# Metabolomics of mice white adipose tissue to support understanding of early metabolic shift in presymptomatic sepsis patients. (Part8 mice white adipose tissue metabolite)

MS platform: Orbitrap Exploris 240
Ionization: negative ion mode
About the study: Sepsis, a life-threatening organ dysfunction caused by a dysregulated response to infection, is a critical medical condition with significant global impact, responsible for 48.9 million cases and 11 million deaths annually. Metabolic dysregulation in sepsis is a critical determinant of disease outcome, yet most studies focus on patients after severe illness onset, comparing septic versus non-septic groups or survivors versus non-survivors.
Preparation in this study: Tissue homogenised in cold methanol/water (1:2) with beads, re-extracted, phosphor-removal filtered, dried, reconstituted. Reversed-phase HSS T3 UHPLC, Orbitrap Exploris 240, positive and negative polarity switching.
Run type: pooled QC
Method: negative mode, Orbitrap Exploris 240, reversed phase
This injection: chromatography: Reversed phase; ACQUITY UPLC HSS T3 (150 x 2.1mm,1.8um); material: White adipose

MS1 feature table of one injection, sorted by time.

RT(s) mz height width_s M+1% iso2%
497 521.999 7.6e4 3 - -
497 471.837 7.4e4 70 - -
497 292.869 5.5e4 68 - -
497 250.884 5.4e4 70 - -
497 527.988 4.6e4 3 - -
497 141.868 4.1e4 27 - -
497 289.895 4.1e4 59 - -
497 136.984 4.0e4 60 - -
497 422.231 3.6e4 5 - -
497 406.862 3.4e4 9 - -
497 173.876 3.3e4 10 - -
497 536.805 6.4e4 60 - -
497 393.894 5.0e4 63 - -
497 221.842 4.0e4 35 - -
497 535.807 3.5e4 26 - -
497 630.765 3.3e4 7 - -
498 530.867 5.7e4 58 - -
498 231.871 4.6e4 55 - -
498 402.867 4.6e4 55 - -
498 484.834 4.5e4 71 - -
498 573.788 4.1e4 24 - -
498 515.823 3.9e4 39 - -
498 300.953 3.3e4 21 - -
498 217.872 3.2e4 6 - -
499 297.827 8.1e4 32 - -
499 511.827 4.8e4 9 - -
499 508.874 3.9e4 40 - -
499 256.868 3.9e4 34 - -
499 474.835 1.6e5 80 - -
499 228.846 1.2e5 62 - -
499 302.912 6.0e4 16 - -
499 257.919 5.2e4 64 - -
499 524.775 4.3e4 31 - -
499 87.925 3.4e4 58 - -
499 188.888 3.4e4 26 - -
499 89.941 3.3e4 5 - -
500 243.890 2.1e5 70 - -
500 163.847 1.1e5 37 - -
500 219.950 9.5e4 6 - -
500 324.835 5.7e4 63 - -
